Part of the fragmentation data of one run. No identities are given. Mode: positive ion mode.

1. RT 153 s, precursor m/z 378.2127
95.1331 | 0.180
97.0529 | 0.632
99.0610 | 1.000
101.1121 | 0.242
111.1111 | 0.316
113.0594 | 0.437
115.1161 | 0.855
118.0794 | 0.151
123.1286 | 0.502
141.1379 | 0.285
157.1299 | 0.233
159.1927 | 0.154
248.2094 | 0.585
289.2030 | 0.170
290.1551 | 0.166
318.2645 | 0.201
360.2686 | 0.870
361.2525 | 0.607

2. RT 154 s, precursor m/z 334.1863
97.0583 | 0.428
111.0623 | 0.163
113.1359 | 0.354
115.1108 | 0.140
157.0803 | 0.189
167.0456 | 0.175
169.1787 | 0.287
171.1509 | 0.432
176.1401 | 0.166
183.2078 | 0.117
204.2586 | 0.134
274.3118 | 0.121
276.2505 | 0.120
288.2091 | 0.118
298.2940 | 0.251
299.2598 | 0.159
316.1930 | 0.822
317.2300 | 1.000

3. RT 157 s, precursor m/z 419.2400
165.1424 | 0.081
199.2120 | 0.199
205.1935 | 0.076
265.2036 | 0.086
289.1871 | 0.102
305.3275 | 0.094
319.2376 | 0.156
331.3209 | 0.106
337.2761 | 0.082
345.3966 | 0.078
347.2086 | 0.097
359.1442 | 0.352
361.2531 | 0.122
373.3333 | 0.123
375.2524 | 0.119
383.4364 | 0.140
401.2635 | 1.000
402.3032 | 0.246

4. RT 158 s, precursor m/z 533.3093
291.1933 | 0.116
343.1929 | 0.276
403.2771 | 0.603
419.2958 | 0.162
433.2767 | 0.180
445.4000 | 0.237
451.2890 | 0.211
459.2485 | 0.193
471.4009 | 0.135
473.2562 | 0.593
475.3275 | 0.220
487.4366 | 0.239
489.4586 | 0.198
498.2879 | 0.261
514.7429 | 0.202
515.3845 | 1.000
516.2735 | 0.758
524.8868 | 0.846

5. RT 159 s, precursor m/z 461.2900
123.1233 | 0.093
141.1324 | 0.105
197.0366 | 0.087
255.1777 | 0.244
269.2429 | 0.110
313.2537 | 0.096
321.1741 | 0.100
329.1800 | 0.119
331.2549 | 0.151
361.3630 | 0.127
373.3274 | 0.105
379.2708 | 0.210
401.0910 | 0.522
403.2358 | 0.178
417.2750 | 0.172
426.2760 | 0.182
443.3461 | 1.000
444.2610 | 0.773

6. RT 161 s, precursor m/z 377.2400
116.0524 | 0.187
187.1310 | 0.450
223.1212 | 0.054
245.1496 | 0.073
247.2081 | 0.070
263.2313 | 0.088
277.2358 | 0.085
289.2632 | 0.163
295.1763 | 0.090
313.1746 | 0.567
317.2437 | 0.213
319.1272 | 0.113
331.2178 | 0.068
333.0997 | 0.060
341.3120 | 0.061
345.3188 | 1.000
359.1702 | 0.471
360.2607 | 0.261

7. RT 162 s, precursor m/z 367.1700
123.0418 | 0.210
137.0576 | 0.085
160.0430 | 0.169
179.0683 | 0.047
181.0843 | 0.034
193.0840 | 0.079
207.0999 | 0.040
209.0790 | 0.034
217.0648 | 0.059
223.0947 | 0.036
237.1103 | 0.163
253.1051 | 0.064
265.1419 | 0.049
279.1574 | 0.046
293.1368 | 0.037
307.1520 | 0.080
335.1071 | 0.055
367.1736 | 1.000

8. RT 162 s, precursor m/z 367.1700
123.0391 | 0.495
137.0411 | 0.293
159.9439 | 0.482
179.0832 | 0.151
193.0724 | 0.177
207.1013 | 0.149
237.1172 | 1.000
253.1587 | 0.237
265.1812 | 0.169
267.2098 | 0.160
279.1401 | 0.244
285.0602 | 0.218
293.1153 | 0.428
295.2394 | 0.155
307.1502 | 0.728
309.1603 | 0.174
335.2530 | 0.151
349.2895 | 0.745

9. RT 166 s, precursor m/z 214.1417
110.0932 | 0.043
132.1482 | 0.235
135.0082 | 0.082
139.1429 | 0.116
142.1856 | 0.103
156.0918 | 0.064
160.1089 | 0.047
168.1797 | 0.109
171.1151 | 0.095
178.0245 | 0.123
180.9542 | 0.070
184.0983 | 0.047
185.2400 | 0.242
186.0030 | 0.210
195.1612 | 0.072
196.1207 | 0.637
197.1993 | 1.000

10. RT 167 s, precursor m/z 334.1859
109.0203 | 0.228
111.1143 | 0.179
113.0699 | 0.203
115.0598 | 0.366
157.1836 | 0.237
167.0117 | 0.155
169.0788 | 0.219
171.1832 | 0.206
179.1600 | 0.200
187.2153 | 0.135
260.2865 | 0.126
274.2493 | 0.244
276.3128 | 0.189
283.2807 | 0.170
292.1147 | 0.121
298.9886 | 0.592
316.2418 | 0.775
317.1508 | 1.000

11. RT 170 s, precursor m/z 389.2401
185.1285 | 0.057
199.1513 | 0.163
243.1077 | 0.119
288.2037 | 1.000
314.2087 | 0.059
357.2290 | 0.072

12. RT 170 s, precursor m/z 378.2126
99.1026 | 0.662
111.1333 | 0.200
113.1235 | 0.260
115.0952 | 0.412
141.1639 | 0.378
157.1605 | 0.422
187.1057 | 0.574
231.2041 | 0.151
248.1819 | 0.344
289.3389 | 0.235
313.2055 | 0.384
318.3544 | 0.198
332.3956 | 0.182
345.3203 | 0.974
346.2728 | 0.359
359.4440 | 0.371
360.2723 | 1.000
361.3106 | 0.706

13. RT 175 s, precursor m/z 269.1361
109.0897 | 0.102
121.1197 | 0.048
127.1567 | 0.095
137.1790 | 0.100
151.1948 | 0.050
155.0505 | 0.050
163.2087 | 0.051
169.1312 | 0.117
181.0975 | 0.202
187.0952 | 0.102
191.1775 | 0.080
195.2277 | 0.052
209.1102 | 0.225
211.2088 | 0.124
223.2228 | 0.203
233.1877 | 0.323
241.2664 | 0.049
251.1855 | 1.000

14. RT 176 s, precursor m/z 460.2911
100.0797 | 0.871
101.0754 | 0.052
113.0844 | 0.091
123.0203 | 0.094
157.0741 | 0.071
330.2581 | 0.227
343.2449 | 0.062
361.3330 | 0.061
371.1493 | 0.057
383.2193 | 0.093
397.2851 | 0.052
403.1708 | 0.114
404.1881 | 0.159
409.3423 | 0.093
425.2516 | 0.289
441.2866 | 0.092
442.2849 | 0.188
443.2246 | 1.000

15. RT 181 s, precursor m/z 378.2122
92.9833 | 0.192
95.1116 | 0.223
97.1097 | 0.793
99.0888 | 0.854
111.1101 | 0.433
113.1164 | 0.469
115.1512 | 0.588
123.1098 | 0.382
137.1505 | 0.203
141.1260 | 0.254
142.0767 | 0.333
155.1659 | 0.275
157.0753 | 0.544
231.2179 | 0.218
248.2068 | 0.671
343.1894 | 0.296
360.2806 | 1.000
361.1805 | 0.857

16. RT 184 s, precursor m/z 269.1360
109.1352 | 0.089
123.0919 | 0.217
125.1473 | 0.056
137.1240 | 0.082
167.0400 | 0.048
169.0965 | 0.092
181.1518 | 0.166
195.1967 | 0.068
197.2247 | 0.064
207.2143 | 0.062
209.0997 | 0.256
211.1484 | 0.129
223.2361 | 0.169
227.1040 | 0.058
233.2241 | 0.253
251.1482 | 1.000

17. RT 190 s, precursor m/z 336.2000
97.1275 | 0.054
99.0704 | 0.071
113.1238 | 0.057
137.0903 | 0.077
162.1978 | 0.086
164.1290 | 0.057
167.1467 | 0.058
204.2113 | 0.074
222.2803 | 0.118
269.2832 | 0.054
273.2449 | 0.057
276.1732 | 0.077
278.2032 | 0.135
290.3481 | 0.070
300.3572 | 0.194
301.1780 | 0.124
318.2619 | 1.000
319.1889 | 0.370

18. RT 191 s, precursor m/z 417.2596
99.1036 | 0.138
113.0873 | 0.060
115.1290 | 0.060
123.0829 | 0.075
135.0858 | 0.043
139.1178 | 0.052
141.1231 | 0.047
153.0959 | 0.040
155.1807 | 0.044
157.1380 | 0.108
169.1576 | 0.072
288.3169 | 0.053
341.1889 | 0.113
358.2104 | 0.045
382.3656 | 0.045
383.3284 | 0.318
400.3816 | 0.237
401.2698 | 1.000

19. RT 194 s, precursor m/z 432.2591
113.0715 | 0.104
123.0954 | 0.111
141.1338 | 0.075
303.2593 | 0.087
313.2394 | 0.078
321.0380 | 0.103
335.2266 | 0.099
345.3414 | 0.116
373.3542 | 0.143
375.3275 | 0.109
377.2469 | 0.095
387.4098 | 0.165
389.3506 | 0.074
397.2061 | 0.186
398.3197 | 0.199
414.3726 | 0.120
415.3168 | 1.000
416.2861 | 0.833

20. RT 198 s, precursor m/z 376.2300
97.0799 | 0.122
98.9817 | 0.361
101.0850 | 0.055
111.0926 | 0.085
113.0366 | 0.093
115.0257 | 0.062
123.0310 | 0.067
141.0940 | 0.053
157.0781 | 0.403
169.0639 | 0.093
195.0558 | 0.047
246.2066 | 0.042
299.1996 | 0.067
300.9631 | 0.059
341.1988 | 0.443
357.1969 | 0.079
358.2354 | 0.329
359.1547 | 1.000

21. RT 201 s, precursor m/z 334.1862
97.1237 | 0.271
101.0917 | 0.327
111.1431 | 0.242
115.0682 | 0.320
131.1447 | 0.140
137.0540 | 0.129
141.1649 | 0.144
149.1523 | 0.236
155.1642 | 0.113
157.0935 | 0.249
167.1937 | 0.175
169.1757 | 0.315
204.1843 | 0.202
257.1880 | 0.163
274.2275 | 0.200
299.2446 | 0.161
316.2897 | 0.838
317.2135 | 1.000

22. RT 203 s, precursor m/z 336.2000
99.0698 | 0.082
113.1000 | 0.047
115.0689 | 0.113
123.1022 | 0.091
141.1602 | 0.060
204.1607 | 0.061
222.1666 | 0.128
248.2451 | 0.094
261.1357 | 0.045
276.2521 | 0.110
277.9366 | 0.086
285.0701 | 0.063
290.3201 | 0.058
294.2015 | 0.056
300.1979 | 0.104
301.2533 | 0.108
318.2473 | 1.000
319.2806 | 0.327

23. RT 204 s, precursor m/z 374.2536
113.0598 | 0.424
146.1178 | 0.828
374.2541 | 1.000

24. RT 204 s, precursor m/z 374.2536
86.1081 | 0.506
113.0525 | 0.253
146.0894 | 1.000
187.1515 | 0.040
297.1292 | 0.052
339.2520 | 0.061
356.3307 | 0.077
357.2612 | 0.325

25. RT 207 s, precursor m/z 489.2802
269.1259 | 0.095
283.0680 | 0.082
313.2553 | 0.088
347.3064 | 0.085
359.1687 | 0.236
369.3061 | 0.075
391.1296 | 0.090
401.3026 | 0.211
412.4195 | 0.093
413.2660 | 0.075
429.1213 | 0.227
431.2636 | 0.076
453.3468 | 0.090
454.2831 | 0.128
470.5432 | 0.137
471.3507 | 1.000
472.2629 | 0.597
480.8630 | 0.417

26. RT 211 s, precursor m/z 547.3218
311.3665 | 0.194
329.2589 | 0.124
341.2157 | 0.102
345.2790 | 0.100
417.2928 | 0.401
427.2984 | 0.176
449.2279 | 0.135
459.4210 | 0.122
487.2943 | 0.266
489.3796 | 0.241
501.4542 | 0.151
503.3480 | 0.101
511.4650 | 0.146
512.4435 | 0.255
515.3243 | 0.098
528.6887 | 0.239
529.4745 | 1.000
530.4633 | 0.535

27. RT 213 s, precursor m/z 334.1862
99.1360 | 0.159
101.1142 | 0.297
109.1458 | 0.145
111.0843 | 0.190
113.1430 | 0.185
137.1386 | 0.096
141.1602 | 0.089
159.1887 | 0.063
167.1020 | 0.198
169.1222 | 0.195
171.1925 | 0.198
204.2215 | 0.084
259.2254 | 0.073
271.1478 | 0.072
298.2595 | 0.096
299.2154 | 0.203
316.2869 | 0.583
317.2005 | 1.000

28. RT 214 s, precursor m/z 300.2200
86.1092 | 1.000
146.1253 | 0.067
282.1432 | 0.133
283.1147 | 0.382

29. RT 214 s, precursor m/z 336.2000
99.1130 | 0.110
109.1425 | 0.048
115.1073 | 0.063
123.0651 | 0.080
124.1328 | 0.057
131.1469 | 0.052
164.1513 | 0.051
213.2079 | 0.055
222.0867 | 0.116
261.7751 | 0.047
276.2595 | 0.094
278.2357 | 0.154
285.2718 | 0.048
294.2039 | 0.078
300.2770 | 0.070
301.3117 | 0.072
318.2691 | 1.000
319.2291 | 0.361

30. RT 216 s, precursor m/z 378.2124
85.0989 | 0.120
87.1240 | 0.122
97.0846 | 0.279
107.1460 | 0.109
113.0470 | 0.459
123.1355 | 0.366
137.1385 | 0.158
139.0765 | 0.103
141.1422 | 0.240
155.1371 | 0.184
157.0315 | 0.563
248.2454 | 0.343
304.1912 | 0.173
318.2083 | 0.145
342.2529 | 0.123
343.2827 | 0.213
360.2653 | 1.000
361.2423 | 0.652

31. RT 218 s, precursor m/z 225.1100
79.1018 | 0.056
97.0762 | 0.125
99.1217 | 0.290
123.0984 | 0.088
125.0804 | 0.112
135.0162 | 0.071
137.1335 | 0.091
143.1425 | 0.056
151.0934 | 0.080
153.0951 | 0.964
165.1227 | 0.165
167.2031 | 0.073
179.2330 | 0.263
183.2329 | 0.111
189.1609 | 0.132
197.1447 | 0.133
206.1602 | 0.075
207.0927 | 1.000

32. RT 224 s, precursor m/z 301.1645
111.1273 | 0.096
113.1062 | 0.074
125.0356 | 0.127
181.1609 | 0.178
183.2220 | 0.074
209.1881 | 0.087
219.1473 | 0.048
223.8554 | 0.055
227.1490 | 0.064
239.2623 | 0.127
241.2568 | 0.249
243.1342 | 0.174
255.2977 | 0.205
258.2355 | 0.053
259.2955 | 0.175
273.2471 | 0.077
283.2550 | 1.000
284.2232 | 0.286

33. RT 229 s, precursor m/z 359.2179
123.0278 | 0.138
165.0186 | 0.122
171.1126 | 0.120
181.1660 | 0.129
197.1471 | 0.104
203.1954 | 0.108
211.1637 | 0.162
249.2216 | 0.156
253.0634 | 0.118
255.1092 | 0.164
271.1711 | 0.116
299.2926 | 0.236
313.2590 | 0.217
315.3379 | 0.120
317.1498 | 0.153
331.1960 | 0.122
341.2500 | 1.000
342.2468 | 0.542

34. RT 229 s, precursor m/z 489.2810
255.2198 | 0.077
297.2937 | 0.081
359.3770 | 0.138
391.1752 | 0.084
401.2618 | 0.169
412.2674 | 0.078
426.2886 | 0.091
427.3653 | 0.084
429.3879 | 0.103
431.2996 | 0.184
443.4661 | 0.119
445.3372 | 0.092
453.2754 | 0.160
454.3502 | 0.166
457.3669 | 0.078
471.3708 | 1.000
472.3230 | 0.568
480.9518 | 0.398

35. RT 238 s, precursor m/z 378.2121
95.0778 | 0.119
99.1331 | 0.518
101.1363 | 0.213
109.0744 | 0.116
113.1053 | 0.361
115.0447 | 0.509
123.0999 | 0.313
141.1095 | 0.306
142.0390 | 0.194
155.1946 | 0.151
157.1024 | 0.458
191.1323 | 0.118
248.2018 | 0.439
318.3153 | 0.244
327.2821 | 0.154
359.3401 | 0.405
360.2403 | 1.000
361.1297 | 0.640

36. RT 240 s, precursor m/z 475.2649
113.1135 | 0.070
123.1261 | 0.106
137.0419 | 0.044
139.0296 | 0.044
157.1148 | 0.072
215.1327 | 0.051
303.1672 | 0.058
329.2051 | 0.051
346.2339 | 0.140
399.1379 | 0.111
413.2797 | 0.052
416.2639 | 0.051
431.4359 | 0.047
440.4969 | 0.051
441.2487 | 0.143
457.4400 | 0.125
458.4318 | 0.210
459.2663 | 1.000

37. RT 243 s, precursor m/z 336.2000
95.0832 | 0.051
101.0523 | 0.077
115.0840 | 0.072
138.1275 | 0.067
157.1066 | 0.062
171.2148 | 0.062
178.1295 | 0.068
222.1949 | 0.053
248.2766 | 0.084
274.2858 | 0.062
276.3437 | 0.112
278.2434 | 0.088
290.2674 | 0.058
292.0641 | 0.056
294.2227 | 0.070
301.2621 | 0.124
318.2852 | 1.000
319.3081 | 0.300

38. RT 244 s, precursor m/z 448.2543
99.0313 | 0.181
109.1156 | 0.177
113.0700 | 0.186
115.0411 | 0.250
123.0576 | 0.203
137.1665 | 0.105
141.1504 | 0.136
157.1372 | 0.149
169.0967 | 0.314
187.1877 | 0.114
204.1505 | 0.168
318.2938 | 0.448
371.3178 | 0.126
381.4087 | 0.125
413.1421 | 0.361
429.3975 | 0.126
430.3714 | 0.325
431.2607 | 1.000

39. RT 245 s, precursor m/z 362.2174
97.1137 | 0.113
99.1299 | 0.220
101.1238 | 0.109
111.1413 | 0.060
113.0555 | 0.152
115.1387 | 0.084
141.1611 | 0.091
157.1644 | 0.119
181.1649 | 0.047
215.0416 | 0.044
232.1611 | 0.049
302.2361 | 0.046
326.2764 | 0.054
327.1947 | 0.070
343.3718 | 0.052
344.3550 | 0.376
345.2044 | 1.000

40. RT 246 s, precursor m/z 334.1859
99.1100 | 0.212
101.0652 | 0.341
109.1040 | 0.181
111.0971 | 0.120
115.1183 | 0.269
149.1056 | 0.211
155.1490 | 0.144
157.1102 | 0.145
167.0381 | 0.162
169.0780 | 0.243
171.1235 | 0.320
257.2227 | 0.134
274.2813 | 0.132
292.3073 | 0.092
298.2920 | 0.163
299.1698 | 0.279
316.2487 | 0.651
317.1249 | 1.000

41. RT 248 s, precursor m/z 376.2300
99.0581 | 0.372
109.0974 | 0.066
111.1372 | 0.099
113.0893 | 0.088
125.1507 | 0.050
127.1471 | 0.045
141.1657 | 0.075
153.1396 | 0.049
157.1143 | 0.553
169.1706 | 0.111
171.1412 | 0.060
301.3091 | 0.059
325.3305 | 0.044
340.3008 | 0.048
341.2133 | 0.367
357.4409 | 0.105
358.4059 | 0.346
359.2308 | 1.000

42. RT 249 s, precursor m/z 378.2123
97.0369 | 0.320
99.1005 | 0.772
101.1372 | 0.197
111.1224 | 0.294
115.1519 | 0.517
123.1409 | 0.318
127.0942 | 0.119
139.1270 | 0.193
157.1904 | 0.614
171.1900 | 0.209
231.2224 | 0.145
248.1186 | 0.578
318.1683 | 0.180
336.2185 | 0.164
343.2137 | 0.142
359.3217 | 0.173
360.3669 | 1.000
361.3016 | 0.906

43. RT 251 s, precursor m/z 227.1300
54.9470 | 0.049
123.0906 | 0.081
153.1146 | 0.041
155.1269 | 1.000
163.2024 | 0.052
167.0944 | 0.119
169.0935 | 0.757
181.1926 | 0.194
185.1058 | 0.045
191.1879 | 0.216
199.1372 | 0.057
209.1102 | 0.483

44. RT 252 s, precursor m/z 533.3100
343.2068 | 0.067
389.3009 | 0.070
401.3280 | 0.073
403.3047 | 0.396
413.2452 | 0.091
415.1222 | 0.071
435.0765 | 0.069
445.2113 | 0.089
471.4062 | 0.098
473.3987 | 0.331
475.3368 | 0.190
477.2308 | 0.119
487.4072 | 0.148
497.4446 | 0.149
498.3758 | 0.204
515.2866 | 1.000
516.2652 | 0.361
524.9112 | 0.408

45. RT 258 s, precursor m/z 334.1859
97.0655 | 0.267
99.0302 | 0.130
101.1162 | 0.306
109.1488 | 0.291
111.1027 | 0.200
113.0910 | 0.274
115.1251 | 0.258
149.0712 | 0.227
157.1499 | 0.220
167.1362 | 0.119
169.1385 | 0.395
171.1187 | 0.352
204.2168 | 0.076
257.0825 | 0.101
299.2533 | 0.154
316.1854 | 0.657
317.1244 | 1.000
319.1964 | 0.091

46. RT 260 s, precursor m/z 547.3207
123.0904 | 0.132
311.2959 | 0.145
357.1354 | 0.142
415.1908 | 0.121
417.2117 | 0.431
431.3848 | 0.109
443.2105 | 0.105
459.2606 | 0.224
471.2686 | 0.110
487.3422 | 0.288
489.2095 | 0.132
501.5587 | 0.099
511.4222 | 0.166
512.3859 | 0.324
515.2156 | 0.282
528.4410 | 0.163
529.3325 | 1.000
530.2796 | 0.600

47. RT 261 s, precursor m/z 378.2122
97.0518 | 0.404
99.0641 | 0.781
101.1409 | 0.459
111.1350 | 0.327
113.0998 | 0.383
115.1382 | 0.526
123.0219 | 0.602
141.1578 | 0.301
151.1630 | 0.186
157.0220 | 0.364
231.2437 | 0.258
248.2269 | 0.634
289.3514 | 0.173
332.1195 | 0.177
343.1913 | 0.216
359.3221 | 0.275
360.2888 | 1.000
361.2245 | 0.727

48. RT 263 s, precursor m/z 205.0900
109.1379 | 0.146
121.1524 | 0.071
135.1591 | 0.141
145.1759 | 0.116
147.1136 | 0.165
149.1534 | 0.729
161.2095 | 0.175
163.1156 | 0.349
177.1447 | 0.537
187.1230 | 1.000
188.1277 | 0.092

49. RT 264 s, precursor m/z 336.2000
101.1087 | 0.113
115.1035 | 0.078
137.1305 | 0.041
164.1416 | 0.096
178.2135 | 0.051
180.2025 | 0.041
218.2737 | 0.077
222.1949 | 0.146
231.2601 | 0.054
248.2536 | 0.076
276.2081 | 0.116
278.3478 | 0.099
290.3150 | 0.083
300.3268 | 0.170
301.2509 | 0.109
318.2143 | 1.000
319.2535 | 0.311

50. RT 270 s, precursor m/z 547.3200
164.9958 | 0.149
177.1203 | 0.127
237.2031 | 0.117
341.1353 | 0.201
371.1624 | 0.180
417.2626 | 0.452
449.1860 | 0.145
459.3712 | 0.226
471.2398 | 0.105
487.3112 | 0.271
489.2648 | 0.242
503.4700 | 0.119
511.4426 | 0.141
512.3511 | 0.251
515.1927 | 0.660
528.7321 | 0.243
529.3836 | 1.000
530.2902 | 0.474

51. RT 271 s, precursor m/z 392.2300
99.0367 | 0.279
113.0323 | 0.205
114.9873 | 0.136
123.1414 | 0.151
125.0255 | 0.163
141.0525 | 0.108
157.0236 | 0.168
167.0471 | 0.093
171.1911 | 0.109
262.2625 | 0.132
329.2914 | 0.110
332.3705 | 0.189
346.3946 | 0.104
356.3086 | 0.158
357.2065 | 0.440
373.2844 | 0.246
374.2726 | 1.000
375.1910 | 0.930

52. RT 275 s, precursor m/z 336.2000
95.1115 | 0.102
101.0815 | 0.117
111.1121 | 0.111
115.1101 | 0.073
123.0275 | 0.084
155.1430 | 0.064
185.1779 | 0.047
194.9744 | 0.051
204.2454 | 0.068
222.2134 | 0.139
248.2177 | 0.053
276.1360 | 0.099
278.2479 | 0.071
292.2726 | 0.060
300.2285 | 0.092
301.2419 | 0.052
318.1764 | 1.000
319.1829 | 0.297

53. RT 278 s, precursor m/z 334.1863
99.0885 | 0.112
101.0685 | 0.326
109.1322 | 0.179
113.0921 | 0.153
115.0406 | 0.218
123.1447 | 0.226
141.1588 | 0.148
149.0548 | 0.163
157.1382 | 0.122
169.1183 | 0.142
171.1409 | 0.352
204.2167 | 0.119
274.2700 | 0.118
292.2467 | 0.124
298.2009 | 0.124
299.2532 | 0.181
316.1688 | 0.749
317.2463 | 1.000

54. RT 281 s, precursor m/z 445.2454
123.1181 | 0.089
255.2402 | 0.097
283.3015 | 0.080
313.2195 | 0.085
315.2384 | 0.093
347.3164 | 0.080
371.2342 | 0.094
385.2684 | 0.164
387.2068 | 0.117
389.3272 | 0.122
399.2155 | 0.162
409.3898 | 0.099
410.3361 | 0.079
426.5096 | 0.251
427.3382 | 1.000
428.2679 | 0.426
429.2146 | 0.243
436.8958 | 0.169

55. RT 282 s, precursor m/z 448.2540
97.0583 | 0.135
99.0956 | 0.147
109.1501 | 0.163
113.0380 | 0.155
115.1365 | 0.171
123.0748 | 0.171
141.0878 | 0.122
157.1530 | 0.184
169.1328 | 0.327
204.1237 | 0.114
318.2171 | 0.446
371.1497 | 0.112
381.3209 | 0.103
388.2464 | 0.104
413.2823 | 0.250
429.4466 | 0.172
430.3135 | 0.335
431.2357 | 1.000

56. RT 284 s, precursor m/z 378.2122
93.1216 | 0.111
95.0858 | 0.199
99.0632 | 0.627
101.1127 | 0.271
111.0784 | 0.323
113.1370 | 0.386
115.0104 | 0.530
117.0835 | 0.109
141.1650 | 0.252
157.1426 | 0.234
231.1428 | 0.151
248.1585 | 0.425
311.3076 | 0.115
318.2195 | 0.157
343.1433 | 0.145
359.2787 | 0.225
360.2505 | 1.000
361.2468 | 0.459

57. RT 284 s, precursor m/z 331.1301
101.1008 | 0.043
174.9935 | 0.706
180.9888 | 0.060
227.0341 | 0.080
231.0415 | 0.390
271.2243 | 0.063
275.0425 | 1.000
285.1927 | 0.057
313.2023 | 0.323
314.2139 | 0.099

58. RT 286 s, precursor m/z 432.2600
97.1028 | 0.049
111.0830 | 0.054
113.1501 | 0.071
123.1084 | 0.064
127.0168 | 0.059
153.0788 | 0.049
157.1175 | 0.046
171.1389 | 0.047
302.2673 | 0.081
355.2587 | 0.057
381.2321 | 0.070
387.1654 | 0.551
397.3532 | 0.137
413.3564 | 0.054
414.4187 | 0.121
415.3368 | 1.000

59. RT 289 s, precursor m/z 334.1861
97.1216 | 0.593
99.0969 | 0.256
101.0791 | 0.279
109.0639 | 0.218
110.9487 | 0.188
113.0573 | 0.352
115.0660 | 0.279
141.1333 | 0.202
149.0239 | 0.178
157.1252 | 0.176
167.1567 | 0.242
168.8733 | 0.130
181.1349 | 0.110
274.1867 | 0.234
288.1933 | 0.149
299.0366 | 0.297
316.2605 | 0.798
317.1403 | 1.000

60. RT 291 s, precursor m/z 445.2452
211.1791 | 0.066
239.1229 | 0.077
255.1675 | 0.080
269.1731 | 0.067
313.1204 | 0.118
331.3516 | 0.089
347.1394 | 0.087
357.2528 | 0.114
385.2175 | 0.175
387.2428 | 0.150
399.3367 | 0.128
401.3080 | 0.073
409.4254 | 0.136
410.3028 | 0.152
427.3310 | 1.000
428.3040 | 0.574
429.2067 | 0.272
436.9006 | 0.218

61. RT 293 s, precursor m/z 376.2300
97.1124 | 0.111
99.0390 | 0.365
111.1451 | 0.091
113.0594 | 0.108
115.1351 | 0.098
123.1328 | 0.092
153.1602 | 0.050
157.0618 | 0.461
169.1814 | 0.079
299.3005 | 0.091
316.2546 | 0.058
319.2394 | 0.096
320.2184 | 0.115
340.3867 | 0.078
341.2062 | 0.404
357.3842 | 0.071
358.3681 | 0.298
359.1784 | 1.000

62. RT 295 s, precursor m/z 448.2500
109.1291 | 0.137
113.0410 | 0.115
115.0349 | 0.253
123.1434 | 0.196
141.1180 | 0.160
157.0408 | 0.150
169.1499 | 0.222
187.1641 | 0.116
318.1128 | 0.432
353.1985 | 0.692
354.2031 | 0.406
371.1943 | 0.152
391.1494 | 1.000
392.1598 | 0.465
413.0038 | 0.288
429.3391 | 0.178
430.2961 | 0.388
431.2329 | 0.995

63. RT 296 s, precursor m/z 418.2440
99.1341 | 0.045
123.1392 | 0.047
279.2979 | 0.059
289.2125 | 0.051
319.3197 | 0.049
331.4005 | 0.056
345.2257 | 0.059
359.3014 | 0.161
361.3507 | 0.088
363.3024 | 0.081
373.3242 | 0.071
375.3672 | 0.045
383.3489 | 0.114
384.2725 | 0.041
401.2969 | 1.000
402.3613 | 0.296

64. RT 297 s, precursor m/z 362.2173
93.0546 | 0.053
99.0887 | 0.256
101.0645 | 0.140
111.1257 | 0.122
113.1455 | 0.134
115.0595 | 0.123
123.0322 | 0.086
141.1301 | 0.104
157.0784 | 0.137
215.1385 | 0.096
232.2507 | 0.086
271.1598 | 0.058
285.2893 | 0.064
295.2415 | 0.050
302.1620 | 0.087
311.2026 | 0.052
344.3682 | 0.291
345.1894 | 1.000

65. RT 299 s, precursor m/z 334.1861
97.0919 | 0.306
99.0800 | 0.266
101.0889 | 0.267
109.1081 | 0.213
111.1389 | 0.161
113.1220 | 0.152
123.1404 | 0.166
140.9863 | 0.130
149.0691 | 0.127
154.9164 | 0.129
157.1089 | 0.200
167.0996 | 0.168
169.1005 | 0.320
171.1649 | 0.138
204.1425 | 0.116
299.1729 | 0.136
316.2106 | 0.717
317.2133 | 1.000

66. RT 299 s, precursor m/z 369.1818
175.0159 | 0.060
257.0578 | 0.186
313.1204 | 1.000
369.1851 | 0.102

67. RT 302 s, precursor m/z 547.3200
123.1107 | 0.091
237.2510 | 0.093
311.3225 | 0.097
361.2899 | 0.107
362.3750 | 0.126
417.3686 | 0.348
459.2978 | 0.150
473.2812 | 0.104
487.3689 | 0.231
489.3126 | 0.138
501.4082 | 0.094
503.4076 | 0.115
511.4364 | 0.179
512.4076 | 0.174
515.2904 | 0.104
528.7719 | 0.173
529.4135 | 1.000
530.3586 | 0.538

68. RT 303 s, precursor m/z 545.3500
253.2115 | 0.110
255.2254 | 0.108
327.2159 | 0.105
355.3175 | 0.136
357.2057 | 0.157
369.2133 | 0.102
415.1861 | 0.223
447.1900 | 0.139
457.3442 | 0.210
469.3728 | 0.130
471.4188 | 0.110
485.3424 | 0.194
487.2754 | 0.239
509.3907 | 0.177
510.2948 | 0.337
526.5848 | 0.210
527.3932 | 1.000
528.3335 | 0.488

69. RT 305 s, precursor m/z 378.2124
97.0369 | 0.415
99.0493 | 0.517
101.0858 | 0.252
113.1235 | 0.336
115.1179 | 0.475
123.1480 | 0.264
125.1481 | 0.162
142.1872 | 0.167
155.1575 | 0.143
157.0766 | 0.223
231.1709 | 0.222
248.1398 | 0.372
289.3281 | 0.112
318.2776 | 0.158
320.2165 | 0.126
343.0981 | 0.147
360.1693 | 1.000
361.2336 | 0.561

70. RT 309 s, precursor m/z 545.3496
123.1080 | 0.132
137.1070 | 0.120
285.2707 | 0.116
341.3266 | 0.132
369.3635 | 0.128
413.2545 | 0.171
415.3540 | 0.186
447.1502 | 0.158
457.4121 | 0.187
467.1191 | 0.118
469.3647 | 0.177
485.2383 | 0.273
489.2359 | 0.165
509.4132 | 0.136
510.3169 | 0.374
526.8127 | 0.376
527.4422 | 1.000
528.3576 | 0.592

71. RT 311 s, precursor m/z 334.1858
99.1098 | 0.203
101.1171 | 0.325
113.0639 | 0.237
115.1367 | 0.229
123.1084 | 0.152
127.0749 | 0.109
141.1193 | 0.115
157.1931 | 0.159
167.1518 | 0.090
169.1106 | 0.299
171.0867 | 0.258
257.3056 | 0.096
274.2528 | 0.139
288.2036 | 0.092
298.3478 | 0.117
299.1496 | 0.280
316.2197 | 0.604
317.1326 | 1.000

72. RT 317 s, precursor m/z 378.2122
97.0372 | 0.764
99.0959 | 0.755
101.1413 | 0.274
109.1267 | 0.324
113.1419 | 0.603
115.0994 | 0.723
123.1521 | 0.430
139.1510 | 0.214
141.0851 | 0.262
157.0309 | 0.636
171.1915 | 0.185
248.1891 | 0.732
311.2536 | 0.326
318.2280 | 0.204
343.2342 | 0.279
359.2997 | 0.400
360.3633 | 1.000
361.2362 | 0.631

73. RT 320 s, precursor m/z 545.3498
255.2445 | 0.166
287.2018 | 0.127
311.3571 | 0.157
325.3230 | 0.151
425.3181 | 0.163
430.7256 | 0.116
431.9160 | 0.147
451.4231 | 0.115
457.3720 | 0.413
485.1033 | 0.197
487.3493 | 0.234
509.4033 | 0.152
510.3937 | 0.481
513.3250 | 0.135
526.4799 | 0.240
527.4687 | 1.000
528.3331 | 0.613
535.3611 | 0.161

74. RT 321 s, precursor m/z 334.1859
97.1256 | 0.212
99.1118 | 0.109
113.0608 | 0.168
123.0997 | 0.077
141.1236 | 0.090
149.0799 | 0.165
155.1583 | 0.107
157.1809 | 0.166
169.1161 | 0.187
171.1418 | 0.158
204.1424 | 0.147
274.2930 | 0.104
276.3078 | 0.100
298.3092 | 0.128
299.2290 | 0.175
306.3527 | 0.118
316.2106 | 0.629
317.1779 | 1.000

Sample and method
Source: Homo sapiens
Mass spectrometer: LTQ Orbitrap Velos
Material: hepatocarcinoma cell line cells
Treatment: Ebola virus infection
Time: 48 h
Method: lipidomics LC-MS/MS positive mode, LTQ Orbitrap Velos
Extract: chloroform/methanol lipid phase (MPLEx)
Dataset: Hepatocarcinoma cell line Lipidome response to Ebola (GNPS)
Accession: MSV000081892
